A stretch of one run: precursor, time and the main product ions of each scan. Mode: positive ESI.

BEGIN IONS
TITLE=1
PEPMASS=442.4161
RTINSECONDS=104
334.016 11
361.973 64
362.921 19
363.950 7
377.983 26
380.014 100
380.997 20
382.019 18
387.906 8
394.937 11
395.951 32
396.976 8
406.010 28
406.924 16
412.951 15
423.957 66
424.936 28
425.917 10
END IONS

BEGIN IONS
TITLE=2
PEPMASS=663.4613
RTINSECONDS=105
441.991 4
495.247 10
551.273 48
552.195 36
576.805 4
579.971 4
581.784 5
598.970 5
607.298 100
608.267 32
608.566 5
622.574 6
627.997 4
643.826 5
644.060 5
645.063 7
645.715 4
647.066 5
END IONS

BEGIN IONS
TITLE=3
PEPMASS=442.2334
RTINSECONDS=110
334.015 18
361.993 93
363.012 13
378.004 32
379.024 17
379.973 100
380.963 32
381.995 14
387.950 13
395.984 55
396.925 20
405.910 33
406.980 18
413.098 16
415.005 16
423.966 86
424.950 42
425.976 12
END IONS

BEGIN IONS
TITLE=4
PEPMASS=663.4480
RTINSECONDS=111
419.970 4
467.164 4
467.979 5
495.198 21
496.191 12
535.741 4
539.803 4
551.267 78
552.241 27
573.845 5
607.294 100
608.299 36
643.778 9
644.132 4
644.716 5
645.902 8
646.909 4
END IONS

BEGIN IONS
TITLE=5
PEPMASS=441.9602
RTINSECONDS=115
221.241 15
338.930 15
361.975 36
378.037 17
379.975 49
383.061 13
396.032 25
396.958 17
398.058 14
402.140 23
405.937 27
406.997 18
413.017 20
414.018 13
422.046 15
424.018 100
424.940 36
426.117 30
END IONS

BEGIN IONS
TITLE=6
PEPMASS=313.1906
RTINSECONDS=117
122.989 53
123.928 43
137.178 38
182.985 43
196.990 70
215.022 66
221.209 38
236.036 44
267.170 100
277.093 50
285.928 55
287.835 55
293.896 52
294.213 61
295.007 41
296.003 61
296.336 38
298.834 46
END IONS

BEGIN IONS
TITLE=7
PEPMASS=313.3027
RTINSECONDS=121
158.928 20
166.022 77
195.022 24
211.085 34
227.084 19
236.080 66
239.127 49
257.022 19
257.268 34
267.145 55
272.116 22
276.998 29
278.092 25
279.106 26
289.115 21
293.835 60
295.220 19
296.029 100
END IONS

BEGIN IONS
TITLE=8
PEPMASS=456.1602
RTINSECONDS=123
250.866 12
338.172 10
375.861 10
384.043 9
393.985 40
399.000 11
410.979 12
414.127 10
416.369 13
420.006 22
421.137 8
427.020 21
427.898 10
429.876 16
436.926 20
437.941 100
438.932 21
440.081 24
END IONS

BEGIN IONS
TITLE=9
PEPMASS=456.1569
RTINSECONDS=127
338.173 16
376.015 25
377.070 22
391.010 18
393.935 16
399.052 18
408.971 18
421.866 28
426.919 30
427.999 24
429.007 16
434.653 20
437.049 38
437.952 100
439.030 58
439.710 17
440.034 30
447.897 21
END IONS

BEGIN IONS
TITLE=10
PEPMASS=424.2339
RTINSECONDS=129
289.149 5
294.138 6
309.990 7
310.183 6
315.127 7
334.064 9
336.105 6
338.003 6
350.147 6
378.981 7
380.108 6
395.958 100
397.013 55
398.024 10
404.888 5
406.083 14
407.023 8
407.995 5
END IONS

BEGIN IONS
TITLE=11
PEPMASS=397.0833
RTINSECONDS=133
222.870 23
272.928 16
297.872 57
298.704 21
323.024 14
335.030 49
336.988 19
337.918 25
349.956 75
351.929 100
353.213 20
367.890 41
369.043 27
376.986 14
377.429 17
377.993 21
378.955 29
384.397 15
END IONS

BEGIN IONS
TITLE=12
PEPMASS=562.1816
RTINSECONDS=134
271.179 43
368.069 58
421.035 50
475.741 47
488.127 61
499.081 58
500.834 58
501.785 39
514.977 38
517.009 48
523.904 53
524.987 56
543.182 50
543.968 44
544.904 75
546.138 100
551.834 41
552.717 40
END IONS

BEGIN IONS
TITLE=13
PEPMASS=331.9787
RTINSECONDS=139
156.067 15
239.206 7
289.895 5
295.085 5
300.041 23
300.280 4
301.066 9
312.040 4
313.303 100
314.182 26
314.331 9
END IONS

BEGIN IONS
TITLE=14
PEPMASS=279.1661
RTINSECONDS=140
149.082 100
153.084 18
179.831 20
180.030 19
188.212 17
218.991 50
219.236 24
220.048 17
223.740 16
231.075 23
233.114 17
235.084 18
255.022 16
259.868 21
260.917 37
261.806 20
262.087 76
263.021 17
END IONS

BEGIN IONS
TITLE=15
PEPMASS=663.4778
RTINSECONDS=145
495.240 17
496.247 8
520.743 4
551.251 72
552.308 39
553.295 8
587.804 4
598.928 10
607.274 100
607.633 7
608.294 38
613.755 6
618.150 6
618.996 5
646.104 6
655.991 4
END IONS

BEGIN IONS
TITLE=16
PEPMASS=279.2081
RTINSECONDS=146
138.144 38
148.986 79
168.022 38
180.041 100
193.115 41
205.045 49
206.928 33
219.028 58
219.982 25
225.084 37
234.933 27
241.179 24
249.053 24
249.928 27
260.032 59
261.030 39
262.055 27
276.928 22
END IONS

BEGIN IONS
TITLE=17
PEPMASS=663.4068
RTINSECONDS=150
495.299 19
496.236 6
534.805 6
551.246 50
551.360 6
552.217 22
552.382 7
563.241 4
598.741 6
602.016 5
607.321 100
608.228 38
609.268 5
617.890 4
632.491 4
END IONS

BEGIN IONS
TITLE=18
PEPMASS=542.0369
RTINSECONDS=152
353.047 78
368.959 40
382.772 45
431.801 37
449.334 46
465.885 43
479.014 60
479.461 37
480.064 81
516.213 36
518.473 46
523.049 100
523.812 43
524.078 38
524.785 43
526.015 37
532.346 45
539.275 40
END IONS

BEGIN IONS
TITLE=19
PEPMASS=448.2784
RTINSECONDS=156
329.048 19
335.932 45
354.062 20
368.063 29
372.027 35
374.106 28
385.929 24
400.004 100
404.966 30
405.970 30
410.900 20
414.054 20
416.120 25
422.070 21
428.985 31
429.984 27
431.014 36
432.037 32
END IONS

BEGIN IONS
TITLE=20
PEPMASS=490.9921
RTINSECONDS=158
310.047 42
342.087 33
346.915 57
350.897 41
406.303 32
410.397 32
415.816 33
420.136 37
426.958 52
430.899 33
432.019 34
445.826 32
462.113 39
472.035 100
473.033 89
474.013 97
479.897 31
481.367 43
END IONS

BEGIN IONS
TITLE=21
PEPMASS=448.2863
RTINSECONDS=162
161.022 48
312.022 50
333.078 88
347.929 49
361.206 47
385.120 77
389.928 51
401.204 68
401.914 50
412.996 80
415.988 65
417.055 56
418.020 66
419.174 55
428.822 71
429.081 83
430.197 71
431.065 100
END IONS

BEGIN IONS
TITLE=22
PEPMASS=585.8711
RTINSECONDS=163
437.952 33
454.965 33
467.806 40
511.650 45
514.467 28
524.054 35
537.709 30
538.932 41
539.826 51
541.107 52
549.198 51
554.892 34
563.364 29
566.277 33
566.921 86
567.951 100
569.128 65
570.025 50
END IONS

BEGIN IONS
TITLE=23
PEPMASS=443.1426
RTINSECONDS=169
199.092 16
228.108 67
229.154 10
245.086 100
246.105 14
310.061 17
311.077 11
312.032 9
380.914 10
397.937 10
398.262 9
400.959 11
413.952 28
415.992 24
424.078 33
425.098 18
426.052 16
427.004 10
END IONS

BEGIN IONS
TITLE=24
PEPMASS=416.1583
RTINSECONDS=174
204.100 12
227.077 8
228.059 36
229.114 8
245.096 100
270.078 16
328.009 15
337.367 11
357.107 9
371.005 10
383.115 9
384.128 14
387.997 33
390.021 21
397.114 43
398.056 37
398.997 51
400.009 20
END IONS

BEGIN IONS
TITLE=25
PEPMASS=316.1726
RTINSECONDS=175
102.111 100
123.040 36
124.084 7
128.084 7
131.021 8
156.928 10
201.021 7
236.117 8
239.240 5
254.267 9
255.204 6
271.052 10
274.306 8
286.932 12
293.271 6
297.113 9
298.075 16
298.854 11
END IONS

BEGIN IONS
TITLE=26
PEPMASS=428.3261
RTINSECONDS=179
310.020 12
341.076 11
367.920 16
369.103 11
380.991 99
382.014 33
382.969 14
384.002 34
399.004 100
400.019 70
400.999 16
402.122 76
404.469 13
405.487 13
408.967 16
410.051 38
410.958 17
411.940 24
END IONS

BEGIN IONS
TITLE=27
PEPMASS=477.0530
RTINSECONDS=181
345.983 36
410.970 34
413.956 34
415.101 31
428.058 51
429.013 39
430.909 38
431.131 29
432.026 36
439.925 54
441.059 33
446.031 29
447.072 49
447.880 35
458.079 79
459.037 100
460.035 88
461.031 34
END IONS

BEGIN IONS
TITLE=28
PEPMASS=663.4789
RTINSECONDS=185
425.014 5
495.233 12
496.239 11
505.949 5
527.366 4
551.286 62
552.235 25
601.887 4
607.290 100
608.349 33
612.460 4
639.367 5
643.946 10
644.977 8
646.031 14
646.450 7
646.961 5
651.564 5
END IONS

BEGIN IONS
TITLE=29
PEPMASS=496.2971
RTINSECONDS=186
333.066 23
334.071 100
335.068 37
336.204 34
343.126 22
406.460 22
420.963 32
432.996 23
435.050 20
437.022 24
452.011 33
463.078 25
467.989 37
469.078 31
477.082 63
478.043 56
479.048 48
479.994 47
END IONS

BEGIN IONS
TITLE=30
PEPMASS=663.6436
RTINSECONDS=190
410.071 9
411.050 18
413.045 6
440.026 11
441.050 6
495.281 18
551.213 66
552.264 18
553.252 5
565.918 6
607.306 100
608.315 36
618.031 5
625.936 8
644.035 13
644.982 11
646.118 29
646.951 9
END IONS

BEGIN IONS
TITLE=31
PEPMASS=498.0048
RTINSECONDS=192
245.008 89
246.004 17
246.965 16
274.997 41
334.141 24
437.048 13
439.980 36
450.962 14
452.918 26
455.007 19
464.045 18
468.140 13
469.072 21
478.080 14
479.017 57
479.925 57
481.007 100
481.913 24
END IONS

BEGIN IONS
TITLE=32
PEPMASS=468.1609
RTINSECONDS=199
334.027 5
382.059 6
404.105 6
409.053 5
409.974 29
410.995 11
422.082 26
423.018 12
424.026 6
432.014 7
434.034 5
439.083 6
440.006 36
441.056 10
449.064 22
449.988 100
450.996 93
452.017 29
END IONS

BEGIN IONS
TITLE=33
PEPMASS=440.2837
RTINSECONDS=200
308.133 8
364.021 5
367.034 5
379.071 6
379.909 7
380.990 6
381.998 14
396.014 8
404.130 7
407.045 5
410.877 4
412.066 13
413.063 13
414.059 8
421.050 24
422.000 100
422.996 38
424.047 16
END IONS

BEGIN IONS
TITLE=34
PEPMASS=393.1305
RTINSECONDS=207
216.090 35
217.081 6
300.075 100
301.076 20
333.061 10
343.094 8
361.054 21
362.134 6
375.067 49
376.010 8
END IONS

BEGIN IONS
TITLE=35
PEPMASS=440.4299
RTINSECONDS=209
293.037 17
381.923 24
394.144 26
395.001 26
396.047 42
397.144 25
403.999 18
405.903 20
409.980 16
410.965 17
412.020 37
413.057 62
414.078 21
421.092 85
422.085 100
423.095 81
424.028 39
429.978 18
END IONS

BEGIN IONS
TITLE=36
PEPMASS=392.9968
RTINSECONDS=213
113.150 27
134.147 26
149.015 41
216.070 42
281.147 27
300.071 100
329.100 32
330.031 25
348.034 33
351.004 28
357.079 26
361.039 58
365.133 33
373.086 50
374.075 100
375.078 89
376.015 72
378.400 27
END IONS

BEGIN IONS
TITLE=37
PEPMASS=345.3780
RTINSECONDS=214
169.114 11
281.040 5
300.986 6
311.886 4
313.093 100
314.085 17
316.088 4
319.014 4
325.946 5
327.123 17
328.019 16
329.033 6
END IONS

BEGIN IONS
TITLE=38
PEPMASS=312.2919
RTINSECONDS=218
117.131 7
145.067 60
146.079 8
176.074 4
177.041 100
178.028 9
188.060 56
189.035 8
END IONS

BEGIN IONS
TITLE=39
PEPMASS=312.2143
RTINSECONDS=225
138.053 5
145.075 59
145.991 5
175.123 5
175.960 6
177.017 92
178.054 18
179.991 4
188.016 64
189.055 5
252.935 100
253.917 13
269.032 5
280.303 5
291.070 4
293.017 13
294.063 15
294.987 9
END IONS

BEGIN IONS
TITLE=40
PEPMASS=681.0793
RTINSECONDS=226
396.130 25
469.130 29
470.023 41
574.419 40
589.834 25
591.037 22
608.030 38
622.007 49
635.068 22
639.112 24
646.043 25
650.107 46
661.024 43
662.045 100
662.805 32
662.991 51
663.293 28
664.056 89
END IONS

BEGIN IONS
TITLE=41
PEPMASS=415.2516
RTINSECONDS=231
133.089 100
134.148 16
177.084 84
221.066 39
239.063 13
265.114 17
309.165 15
327.271 26
352.921 12
354.142 16
370.076 20
371.162 54
382.038 35
386.011 15
396.099 31
397.108 42
398.032 27
399.069 18
END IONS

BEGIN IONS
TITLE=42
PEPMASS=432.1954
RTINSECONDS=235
396.192 4
404.998 4
413.089 10
414.184 14
415.167 100
416.177 24
END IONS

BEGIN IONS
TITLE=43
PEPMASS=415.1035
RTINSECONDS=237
243.223 4
354.080 4
356.048 10
371.152 20
382.007 100
383.017 31
395.143 6
396.125 10
396.451 4
397.081 21
397.948 10
398.177 7
399.147 31
END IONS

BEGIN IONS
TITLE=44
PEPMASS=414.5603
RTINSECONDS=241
323.960 4
354.058 10
356.049 10
371.158 8
382.035 100
383.017 22
395.133 4
397.103 5
399.158 5
END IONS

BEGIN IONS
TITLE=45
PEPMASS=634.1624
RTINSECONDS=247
426.067 13
458.114 18
459.161 8
500.060 10
532.049 26
570.044 27
571.112 17
573.151 8
574.035 11
584.064 16
585.045 10
589.001 7
602.060 100
603.026 25
615.019 20
616.059 18
617.068 33
618.066 16
END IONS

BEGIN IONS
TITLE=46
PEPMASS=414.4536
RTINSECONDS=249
301.017 23
352.003 17
368.052 27
369.061 22
370.111 22
371.185 97
372.083 22
377.080 22
379.024 18
382.064 86
383.089 23
385.088 27
387.063 25
395.156 81
396.102 96
397.096 59
398.068 49
399.116 100
END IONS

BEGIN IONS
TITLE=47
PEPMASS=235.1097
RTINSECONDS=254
144.053 6
159.117 8
161.107 7
163.126 8
174.866 4
175.159 8
176.116 5
186.959 5
190.144 14
191.039 17
192.053 6
193.026 18
207.096 12
215.010 5
216.026 4
217.016 100
217.866 4
218.146 7
END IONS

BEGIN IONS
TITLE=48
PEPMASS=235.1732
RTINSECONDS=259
131.070 17
147.031 23
149.017 19
161.035 12
162.054 12
187.185 51
189.055 18
190.123 27
191.038 26
193.040 20
203.053 13
205.992 24
206.952 23
211.945 22
216.017 27
216.993 100
218.124 18
218.992 13
END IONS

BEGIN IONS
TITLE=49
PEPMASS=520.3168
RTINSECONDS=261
249.139 8
339.052 8
352.101 70
353.008 30
393.097 11
408.979 10
429.074 11
448.177 8
457.209 10
473.086 13
475.033 15
477.041 12
483.980 13
501.057 39
502.106 41
503.178 100
503.998 29
504.255 18
END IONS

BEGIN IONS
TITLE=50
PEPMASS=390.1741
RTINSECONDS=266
239.978 12
292.057 8
334.077 4
346.105 7
347.099 86
348.117 18
360.144 11
362.108 100
363.130 19
372.126 5
373.198 5
375.081 23
376.085 6
END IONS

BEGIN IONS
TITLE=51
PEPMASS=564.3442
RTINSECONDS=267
209.154 5
322.255 16
390.154 9
395.050 6
395.941 5
435.309 40
451.097 5
453.280 5
502.946 8
526.966 5
532.091 7
535.068 6
537.010 5
545.005 9
546.145 18
547.209 61
548.319 100
549.107 5
END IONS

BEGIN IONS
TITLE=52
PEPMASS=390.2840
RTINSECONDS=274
149.047 25
240.056 16
284.009 15
343.089 16
345.061 28
346.170 26
347.025 100
358.241 14
361.071 14
362.098 69
363.125 32
369.178 15
371.101 89
372.096 84
372.363 17
373.145 54
375.121 37
376.042 14
END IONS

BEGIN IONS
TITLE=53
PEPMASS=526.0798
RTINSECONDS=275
313.123 5
437.931 15
438.954 4
480.971 4
481.959 100
482.963 29
483.950 13
490.068 7
491.121 4
507.136 8
508.086 63
509.104 30
510.156 7
END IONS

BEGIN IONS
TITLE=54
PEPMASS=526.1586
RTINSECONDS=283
334.061 13
365.148 15
380.115 13
391.107 12
452.089 13
469.173 16
479.014 20
480.056 19
490.046 15
495.113 13
495.957 14
497.190 16
507.075 62
507.755 18
508.102 86
509.098 100
510.113 43
516.499 15
END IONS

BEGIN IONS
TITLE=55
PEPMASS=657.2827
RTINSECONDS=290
310.121 21
312.042 14
328.075 6
460.130 10
468.072 6
470.091 12
486.096 8
487.094 8
562.569 6
596.039 5
621.114 53
622.057 20
624.962 6
637.052 13
638.047 27
639.094 100
640.087 63
641.082 11
END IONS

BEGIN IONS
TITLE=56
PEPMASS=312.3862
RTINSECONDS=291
177.070 100
188.023 16
209.180 19
217.959 22
236.076 26
249.141 53
253.093 21
257.198 15
265.194 24
267.163 24
275.035 25
280.952 13
283.109 15
293.062 65
293.233 42
294.068 72
295.084 60
295.976 18
END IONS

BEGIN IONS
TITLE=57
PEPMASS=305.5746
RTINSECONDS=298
240.913 8
274.943 100
275.971 11
276.953 29
286.084 5
287.052 13
END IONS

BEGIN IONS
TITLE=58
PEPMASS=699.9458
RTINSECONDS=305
547.973 19
565.957 17
634.124 17
652.112 18
664.120 16
666.054 62
667.103 26
668.068 23
669.074 24
671.917 14
679.734 33
680.102 100
680.942 82
681.250 42
681.878 87
682.139 35
682.775 33
683.042 52
END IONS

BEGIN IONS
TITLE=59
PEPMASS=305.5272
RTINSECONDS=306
154.964 11
163.089 12
172.000 8
215.139 18
244.109 7
249.092 6
259.064 9
259.968 8
263.954 7
269.001 14
274.958 100
277.017 12
286.056 40
287.031 21
287.201 20
288.019 21
288.231 14
300.929 7
END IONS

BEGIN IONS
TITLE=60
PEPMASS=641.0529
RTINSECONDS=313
486.114 5
488.119 30
489.127 9
621.158 10
622.212 9
623.131 100
624.089 38
END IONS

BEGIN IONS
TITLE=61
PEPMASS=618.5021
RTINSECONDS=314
205.067 11
265.147 12
357.131 25
358.080 16
453.139 8
455.168 16
481.110 100
482.146 25
488.097 69
489.124 19
547.180 16
575.132 15
599.098 43
599.964 25
600.201 9
600.778 9
601.107 28
602.005 21
END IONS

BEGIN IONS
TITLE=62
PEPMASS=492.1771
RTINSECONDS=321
175.127 11
187.108 11
201.033 35
311.077 38
312.084 15
328.191 12
337.038 19
338.096 80
355.090 41
356.067 17
357.100 15
421.198 18
427.102 11
455.178 16
457.197 15
473.161 56
474.191 100
475.106 46
END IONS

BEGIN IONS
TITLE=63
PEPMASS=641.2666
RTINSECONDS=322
486.078 8
487.074 10
488.116 14
504.095 7
622.088 17
623.101 100
624.084 38
625.186 5
END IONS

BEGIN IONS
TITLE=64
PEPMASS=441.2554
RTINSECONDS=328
147.113 4
265.076 7
283.110 36
284.174 9
297.171 4
299.160 6
301.109 6
311.171 6
319.162 11
339.189 5
357.191 7
387.235 11
405.234 42
406.225 10
421.214 14
422.193 8
423.231 100
424.152 18
END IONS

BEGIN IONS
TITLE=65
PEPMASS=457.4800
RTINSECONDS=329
245.160 9
299.138 14
309.134 17
311.208 10
317.149 9
327.104 8
385.245 15
403.205 40
404.239 14
405.270 12
421.201 74
422.210 18
423.274 10
438.214 18
439.242 100
439.936 8
440.239 21
441.144 27
END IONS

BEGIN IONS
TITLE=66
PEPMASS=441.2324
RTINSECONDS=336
283.106 18
297.130 8
299.123 8
311.183 8
329.150 20
377.238 8
385.158 8
387.243 10
393.198 8
403.278 20
404.229 10
405.239 39
406.250 11
411.250 12
421.181 49
422.202 33
423.236 100
424.238 28
END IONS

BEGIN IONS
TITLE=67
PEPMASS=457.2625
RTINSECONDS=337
243.162 14
311.162 19
313.127 9
329.191 35
401.233 9
409.179 16
410.192 9
411.164 13
419.204 25
420.222 9
421.239 62
422.236 19
427.219 9
437.207 64
438.165 44
439.212 100
440.185 34
441.149 11
END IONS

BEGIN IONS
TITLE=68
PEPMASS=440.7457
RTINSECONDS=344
267.193 7
283.159 13
309.169 86
310.132 28
311.177 13
327.090 8
355.057 6
377.214 6
387.148 7
393.154 6
403.265 38
404.280 15
405.207 29
411.281 15
421.196 100
422.168 47
423.248 72
424.211 19
END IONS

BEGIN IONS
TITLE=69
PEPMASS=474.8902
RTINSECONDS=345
243.140 30
299.115 17
311.208 18
329.175 36
363.237 13
367.166 15
385.096 14
403.156 13
419.220 21
421.171 21
425.250 13
427.171 19
437.195 37
439.239 46
455.232 100
456.145 39
457.226 85
458.185 38
END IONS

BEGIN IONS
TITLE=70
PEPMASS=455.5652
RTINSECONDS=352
281.081 7
309.045 8
313.132 9
315.122 8
391.157 10
395.187 8
401.155 12
403.230 20
409.162 16
411.108 9
419.206 24
420.259 9
421.246 29
425.272 9
436.212 29
437.207 100
438.147 34
439.190 39
END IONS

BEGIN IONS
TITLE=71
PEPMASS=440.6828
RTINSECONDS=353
281.163 8
283.185 8
299.223 7
309.165 28
355.173 8
363.175 10
377.171 10
381.151 9
385.199 12
393.278 12
403.226 40
404.185 8
405.203 26
411.206 7
421.227 100
422.236 40
423.202 75
424.175 16
END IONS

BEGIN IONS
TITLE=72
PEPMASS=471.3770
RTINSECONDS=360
299.112 18
309.130 14
315.144 15
327.158 46
341.126 14
345.212 23
389.176 17
417.247 15
424.230 17
425.131 14
435.205 60
437.230 37
444.107 12
452.186 40
453.184 100
454.219 45
455.052 15
455.301 29
END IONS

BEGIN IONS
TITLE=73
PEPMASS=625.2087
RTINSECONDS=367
201.047 4
338.134 8
351.116 7
364.107 7
460.168 12
461.122 5
462.193 18
463.136 5
486.154 5
487.080 5
488.103 100
489.104 36
501.117 6
605.056 4
606.078 12
607.158 9
608.070 5
609.105 7
END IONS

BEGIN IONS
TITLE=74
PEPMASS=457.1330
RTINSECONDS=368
385.181 11
391.246 27
393.141 10
395.174 10
402.141 9
403.258 22
409.189 23
410.216 16
419.206 33
420.126 11
421.233 51
422.261 14
427.241 10
437.180 96
438.195 49
439.252 100
440.240 35
441.124 10
END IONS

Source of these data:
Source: Fungi
Mass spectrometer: amaZon X
Preparation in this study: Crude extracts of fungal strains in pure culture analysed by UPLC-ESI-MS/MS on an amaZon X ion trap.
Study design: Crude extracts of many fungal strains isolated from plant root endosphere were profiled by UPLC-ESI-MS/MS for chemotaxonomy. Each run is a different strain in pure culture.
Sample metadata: method: UPLC-ESI-MS/MS, amaZon X; material: crude extract of pure fungal culture; setting: root endosphere isolate
Title: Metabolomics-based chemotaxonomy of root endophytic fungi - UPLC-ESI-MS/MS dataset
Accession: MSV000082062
